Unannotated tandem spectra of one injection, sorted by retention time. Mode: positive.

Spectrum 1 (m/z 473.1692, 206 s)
<mz>59.0634 133.0151 175.0583 233.1017 281.0531 301.1443 413.2689 414.2625 456.2652</mz>
<intensity>12 6 45 31 9 6 100 18 11</intensity>

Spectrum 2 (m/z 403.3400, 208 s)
<mz>88.1173 213.0716 385.3268 403.3340</mz>
<intensity>12 7 100 55</intensity>

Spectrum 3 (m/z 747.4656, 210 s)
<mz>177.0862 184.0760 276.1062 357.2013 413.2607 506.1951 562.2560 618.2811 618.3188 643.2369 674.3787 685.4469 687.3303 687.3493 687.3715 687.3846 687.4125 703.3362 729.5170 730.4164 730.4560 747.4659</mz>
<intensity>4 4 11 10 10 34 26 11 52 4 36 17 3 7 3 5 5 6 13 4 25 100</intensity>

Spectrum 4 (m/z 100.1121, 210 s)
<mz>55.0581 83.0879 100.1140</mz>
<intensity>100 77 86</intensity>

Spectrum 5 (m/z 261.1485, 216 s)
<mz>98.9758 99.9793 139.9995 141.0057 141.0405 158.9962 159.0283 159.0360 159.9926 160.0355 200.0550 200.9413 201.0093 201.0578 201.0764 201.0934</mz>
<intensity>100 25 24 27 13 12 16 8 21 13 9 6 30 9 9 6</intensity>

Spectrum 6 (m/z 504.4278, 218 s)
<mz>88.1124 114.0909 133.0639 149.0216 165.0935 279.9742 313.2726 327.2865 337.2194 353.2038 391.2814 421.2180 428.3683 446.3706 462.2719 469.3528 486.4121 487.2630 504.4291</mz>
<intensity>7 8 5 12 5 5 5 8 11 6 13 5 100 48 7 27 5 5 42</intensity>

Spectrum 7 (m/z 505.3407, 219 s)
<mz>59.0633 280.1415 327.2854 349.2895 385.0109 422.2329 443.2969 470.3702 487.4126 496.8653 505.3429</mz>
<intensity>17 1 1 1 1 4 1 1 1 1 100</intensity>

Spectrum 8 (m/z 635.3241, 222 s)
<mz>163.1131 219.1750 223.0550 241.1925 271.2057 279.1109 335.1719 361.0923 467.1392 523.2009 579.2607 635.3232</mz>
<intensity>2 5 1 1 2 2 1 4 7 13 19 100</intensity>

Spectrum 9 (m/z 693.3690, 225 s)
<mz>59.0652 302.1949 303.1882 335.1829 413.2678 573.1766 573.2697 573.2933 631.1978 633.1742 633.2739 633.4035 633.4375 657.4427 693.3694</mz>
<intensity>3 1 8 7 5 4 6 2 4 8 4 6 14 1 100</intensity>

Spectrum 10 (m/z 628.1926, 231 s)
<mz>207.0321 223.0620 266.9984 281.0498 297.0814 341.0168 355.0695 371.1011 429.0887 445.1195 593.1598 611.1682 628.1927</mz>
<intensity>8 30 21 19 7 18 91 100 14 25 7 5 73</intensity>

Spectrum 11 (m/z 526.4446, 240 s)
<mz>88.1138 89.0615 100.1137 123.1149 133.0641 133.0890 207.1268 235.1059 327.2051 341.1824 361.3132 365.2205 405.2277 439.2415 473.4298 473.4495 491.3207 491.4499 509.4012 509.4565 509.4790 526.4401</mz>
<intensity>32 3 6 1 3 4 2 2 12 10 3 2 2 3 9 5 1 20 12 4 6 100</intensity>

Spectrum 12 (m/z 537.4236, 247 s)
<mz>59.0636 88.1126 102.1306 111.0883 191.0988 281.0497 370.3144 385.2855 450.2603 477.1913 477.2763 477.3055 477.3386 479.3621 519.4008 520.1280 520.2889 537.4219</mz>
<intensity>13 1 1 1 1 2 1 1 1 3 1 1 1 1 1 3 1 100</intensity>

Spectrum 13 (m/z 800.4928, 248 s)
<mz>59.0654 149.0204 150.0222 150.0285 151.0286 167.0338 184.0723 280.1559 281.1467 391.2830 392.2871 393.2864 409.3102 410.2634 701.3816 740.4295 782.5500 800.4933</mz>
<intensity>4 11 1 2 2 4 6 3 2 19 32 17 3 2 1 1 11 100</intensity>

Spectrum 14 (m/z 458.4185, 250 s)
<mz>88.0778 88.1128 286.1696 397.2913 398.2979 423.3746 441.3288 458.4207</mz>
<intensity>8 100 4 5 43 6 5 96</intensity>

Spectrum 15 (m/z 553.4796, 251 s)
<mz>59.0630 163.1236 219.2076 273.2375 433.2563 449.1902 451.2672 489.4610 493.2293 493.2654 493.2920 500.4555 509.2720 517.4547 517.4719 518.4658 535.4613 553.4879</mz>
<intensity>6 8 7 7 100 9 5 21 4 5 4 4 8 10 8 10 12 22</intensity>

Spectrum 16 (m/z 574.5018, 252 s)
<mz>255.2301 339.3203 353.3409 401.4120 419.4245 437.4325 465.4297 521.4512 539.4686 557.4707</mz>
<intensity>4 7 4 10 34 74 36 21 24 100</intensity>

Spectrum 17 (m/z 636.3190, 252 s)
<mz>589.2828 619.2928 636.3176</mz>
<intensity>12 100 11</intensity>

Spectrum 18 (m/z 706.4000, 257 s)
<mz>88.0789 88.1136 184.0737 316.1873 413.2647 518.3940 602.4296 614.1220 617.4107 619.3165 621.1794 621.3940 621.4371 643.4161 646.1986 647.4958 648.4974 648.5204 689.4395 689.4736 689.5031 706.3936</mz>
<intensity>1 13 4 1 1 1 2 1 1 1 2 2 1 4 5 3 3 5 1 2 2 100</intensity>

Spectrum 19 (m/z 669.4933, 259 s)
<mz>486.4254 610.4178 669.4876</mz>
<intensity>14 22 100</intensity>

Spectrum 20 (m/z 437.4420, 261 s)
<mz>88.1135 149.0231 150.0267 167.0344 262.1496 279.1597 280.1634 350.3433 391.2817 392.2874 437.4449</mz>
<intensity>26 69 26 11 5 8 13 18 8 100 21</intensity>

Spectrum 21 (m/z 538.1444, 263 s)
<mz>207.0327 223.0634 265.0192 281.0502 297.0820 299.0615 503.1045 521.1205 538.1435</mz>
<intensity>53 89 4 100 15 16 13 43 50</intensity>

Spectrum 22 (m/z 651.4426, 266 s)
<mz>130.0224 184.0730 185.0757 198.0874 219.1733 220.0767 221.0840 261.1151 413.2714 416.2561 524.4542 564.3961 591.4258 606.3217 634.3859 634.4133 634.4329</mz>
<intensity>7 100 22 64 56 7 6 19 5 71 9 5 4 8 7 7 12</intensity>

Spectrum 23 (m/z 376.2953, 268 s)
<mz>69.0757 88.1126 210.1228 230.9239 255.9958 256.9631 267.2602 274.9645 292.1501 293.2009 316.0091 330.9984 334.1746 341.2067 341.3050 359.2220 359.2595 359.2889 359.3093 359.3289 374.2752 376.2948</mz>
<intensity>2 5 2 2 3 15 3 2 5 4 5 4 2 2 14 4 2 3 3 5 3 100</intensity>

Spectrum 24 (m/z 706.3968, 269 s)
<mz>88.1136 100.1172 101.1110 102.1297 184.0738 223.0627 316.1170 357.0705 374.0923 413.2647 483.3581 582.8460 593.1904 605.3087 607.3243 621.4048 646.1829 646.2913 646.3237 650.2000 671.1645 689.4640</mz>
<intensity>77 11 12 68 72 11 14 36 15 36 13 18 14 26 100 29 29 32 59 15 15 15</intensity>

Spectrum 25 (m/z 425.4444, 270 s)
<mz>88.0768 88.1146 102.1294 155.0984 239.1512 240.1533 324.1580 326.2974 338.1992 407.4029 408.2181 408.3336 408.3533</mz>
<intensity>10 100 17 8 11 25 6 9 21 13 7 10 13</intensity>

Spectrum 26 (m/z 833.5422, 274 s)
<mz>163.1096 219.1756 417.1592 486.2332 498.2184 524.2673 592.2635 648.3265 704.3834 760.4457 815.5986 833.5361</mz>
<intensity>3 8 52 3 4 3 21 8 10 3 2 100</intensity>

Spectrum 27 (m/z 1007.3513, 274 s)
<mz>479.0819 895.2296 951.2916 1007.3558</mz>
<intensity>3 34 24 100</intensity>

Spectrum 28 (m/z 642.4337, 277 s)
<mz>119.0865 385.2939 505.3500 512.1940 513.1963 568.2571 569.2579 624.3176 625.3203 625.4066 642.4362</mz>
<intensity>4 6 9 9 11 5 12 4 100 21 16</intensity>

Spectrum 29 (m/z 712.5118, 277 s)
<mz>88.1134 89.1174 92.0714 184.0754 509.1727 509.1909 565.2637 621.3107 622.3242 643.2856 644.2871 668.2921 694.3605</mz>
<intensity>54 22 8 14 4 11 6 75 4 32 26 8 100</intensity>

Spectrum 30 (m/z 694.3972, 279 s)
<mz>74.0983 184.0721 509.1857 579.5302 621.3087 694.3964</mz>
<intensity>11 1 1 13 6 100</intensity>

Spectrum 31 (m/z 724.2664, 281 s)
<mz>102.1288 103.1320 621.3126 622.3140 623.3162 683.2318 724.2577</mz>
<intensity>36 11 8 19 48 100 42</intensity>

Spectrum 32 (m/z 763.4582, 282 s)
<mz>143.1180 143.1544 703.2950</mz>
<intensity>15 100 10</intensity>

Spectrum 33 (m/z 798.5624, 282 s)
<mz>184.0734 391.2846 780.5484 798.5579</mz>
<intensity>18 2 41 100</intensity>

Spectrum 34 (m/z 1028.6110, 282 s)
<mz>509.1852 565.2443 621.3076 638.3353 1028.6044</mz>
<intensity>5 8 100 34 12</intensity>

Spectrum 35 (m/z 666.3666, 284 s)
<mz>509.1836 565.2458 621.3084 666.3655</mz>
<intensity>12 9 100 81</intensity>

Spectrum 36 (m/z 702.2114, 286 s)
<mz>184.0738 207.0325 223.0640 266.9989 281.0510 297.0816 315.0925 341.0179 355.0695 371.1004 429.0874 445.1185 519.1357 643.2897 644.2950 667.1751 685.1913 702.2101</mz>
<intensity>22 4 11 9 15 8 2 23 49 52 37 38 4 2 9 11 2 100</intensity>

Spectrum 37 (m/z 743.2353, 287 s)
<mz>59.0633 123.0904 184.0709 413.2653 560.4919 623.3033 623.4125 623.4407 643.2978 648.0982 680.4934 681.1600 683.1727 683.2133 683.4402 684.4899 685.2069 712.1712 740.8713 743.2382</mz>
<intensity>10 2 1 1 2 1 1 1 3 1 1 1 1 1 2 2 1 1 1 100</intensity>

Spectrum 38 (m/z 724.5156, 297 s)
<mz>88.1155 100.1128 102.1295 184.0720 385.2964 625.4164 665.5043 683.2308 707.3668 707.4062 724.5109</mz>
<intensity>3 6 6 3 2 3 3 33 2 4 100</intensity>

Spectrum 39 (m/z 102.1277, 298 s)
<mz>58.0677 60.0479 60.0840 74.0977 102.1293</mz>
<intensity>3 53 28 3 100</intensity>

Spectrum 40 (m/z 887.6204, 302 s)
<mz>88.1122 184.0806 415.2657 455.3181 474.4688 514.4608 638.4515 675.5353 676.5334 695.5046 697.5121 697.5522 698.5316 699.4706 699.5225 800.5895 823.5722 825.4871 825.5135 852.5132 884.8066 887.6210</mz>
<intensity>7 1 1 9 2 12 15 2 2 2 19 3 15 2 19 3 1 2 1 4 3 100</intensity>

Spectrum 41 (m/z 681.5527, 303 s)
<mz>468.4774 474.4638 498.4843 509.1789 565.2447 621.3093 622.4761 681.5512</mz>
<intensity>2 2 16 4 2 11 33 100</intensity>

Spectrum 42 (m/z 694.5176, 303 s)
<mz>280.2645 346.0124 448.7790 474.4716 492.4835 579.5343 610.4026 654.4005 654.4255 664.9745 694.5134</mz>
<intensity>1 1 1 7 8 23 1 2 3 8 100</intensity>

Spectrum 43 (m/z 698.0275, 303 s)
<mz>514.4587 515.4600 638.4511 639.4529 698.0210</mz>
<intensity>75 42 100 72 18</intensity>

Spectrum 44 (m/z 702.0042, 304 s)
<mz>184.0712 223.0660 264.2680 280.2649 281.0555 315.0915 341.0338 355.0711 429.1054 445.1210 447.2640 456.2686 474.4650 492.4551 492.4767 492.5056 518.2638 651.3640 663.4703 669.3838 672.4605 702.0033</mz>
<intensity>5 2 3 1 2 1 1 6 3 3 1 7 13 3 7 1 1 1 3 3 5 100</intensity>

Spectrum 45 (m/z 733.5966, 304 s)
<mz>184.0728 675.5417 733.5948</mz>
<intensity>28 100 17</intensity>

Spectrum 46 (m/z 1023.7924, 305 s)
<mz>184.0740 518.4957 519.5003 638.4494 675.5454 697.5266 698.5456 843.6099 1005.6531 1023.7890</mz>
<intensity>14 5 12 18 74 100 6 5 29 46</intensity>

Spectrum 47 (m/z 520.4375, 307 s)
<mz>88.0770 88.1135 351.2905 503.3071 520.4348</mz>
<intensity>6 74 6 6 100</intensity>

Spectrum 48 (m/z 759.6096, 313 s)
<mz>184.0736 701.5589 759.6105</mz>
<intensity>26 100 17</intensity>

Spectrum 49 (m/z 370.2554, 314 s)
<mz>86.0970 118.9203 162.9455 180.9634 184.0738 222.0210 252.1479 262.2516 264.2636 294.2141 353.3430 361.2480 370.2592</mz>
<intensity>2 4 27 1 5 10 3 12 1 2 6 19 100</intensity>

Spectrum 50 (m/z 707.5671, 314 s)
<mz>494.4935 500.4833 518.4880 524.4987 648.4913 701.5572 707.5669</mz>
<intensity>3 1 1 14 27 1 100</intensity>

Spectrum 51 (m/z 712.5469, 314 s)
<mz>184.0732 518.4968 540.4752 664.4684 701.5582 702.5638 712.5439</mz>
<intensity>33 5 21 32 100 9 50</intensity>

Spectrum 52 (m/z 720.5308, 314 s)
<mz>100.1132 184.0727 280.2665 391.2835 461.7926 500.4792 518.4924 519.5057 621.3448 650.4163 654.4005 680.4196 690.9946 691.4813 718.2310 720.5325</mz>
<intensity>1 5 1 1 2 5 8 1 17 1 1 1 7 1 1 100</intensity>

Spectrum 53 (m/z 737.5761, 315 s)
<mz>184.0736 679.5148 737.5737</mz>
<intensity>23 12 100</intensity>

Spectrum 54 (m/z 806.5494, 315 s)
<mz>184.0726 550.3478 660.4587 661.4673 665.4661 706.4580 724.5450 748.5399 806.5514</mz>
<intensity>22 2 2 46 2 3 7 3 100</intensity>

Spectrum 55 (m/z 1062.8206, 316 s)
<mz>184.0720 599.5010 664.4652 699.5507 700.5078 700.5524 701.5558 702.5573 723.5412 724.5359 724.5544 725.5318 725.5655 1062.8121</mz>
<intensity>10 16 14 6 9 4 75 6 100 9 27 11 9 97</intensity>

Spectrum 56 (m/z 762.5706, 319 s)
<mz>184.0718 704.5205 762.5723</mz>
<intensity>15 100 43</intensity>

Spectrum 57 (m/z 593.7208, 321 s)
<mz>100.1145 101.1084 102.1316 576.4911 576.5086 593.7271</mz>
<intensity>13 2 5 5 4 100</intensity>

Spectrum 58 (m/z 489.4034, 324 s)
<mz>59.0631 98.0999 99.0899 133.0917 160.9897 165.1013 317.1043 406.2582 431.3424 489.4034</mz>
<intensity>12 2 6 1 1 6 2 5 1 100</intensity>

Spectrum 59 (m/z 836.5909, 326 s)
<mz>184.0737 777.4640 778.5353 836.5878</mz>
<intensity>13 4 100 33</intensity>

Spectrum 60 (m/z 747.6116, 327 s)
<mz>184.0730 689.5573 747.6006</mz>
<intensity>38 100 75</intensity>

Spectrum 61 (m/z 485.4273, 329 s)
<mz>59.0622 184.1411 452.3642 485.4309</mz>
<intensity>42 5 6 100</intensity>

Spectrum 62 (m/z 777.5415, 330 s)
<mz>146.9817 184.0727 281.0533 282.0533 341.0175 355.0706 356.0708 371.1023 372.1024 429.0893 430.0933 445.1210 446.1236 504.1080 572.4772 593.4590 594.4551 717.4526 718.4493 719.5733 742.1957 752.5215</mz>
<intensity>6 8 5 5 6 10 8 9 7 5 6 4 7 6 6 14 100 9 98 8 8 8</intensity>

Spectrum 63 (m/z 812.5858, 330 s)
<mz>184.0733 754.5367 812.5889</mz>
<intensity>13 100 31</intensity>

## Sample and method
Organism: Homo sapiens
This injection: material: plasma; clinical group: scleroderma, low risk of PAH; treatment: rest; method: reversed-phase LC-MS, positive mode, QTOF
Dataset: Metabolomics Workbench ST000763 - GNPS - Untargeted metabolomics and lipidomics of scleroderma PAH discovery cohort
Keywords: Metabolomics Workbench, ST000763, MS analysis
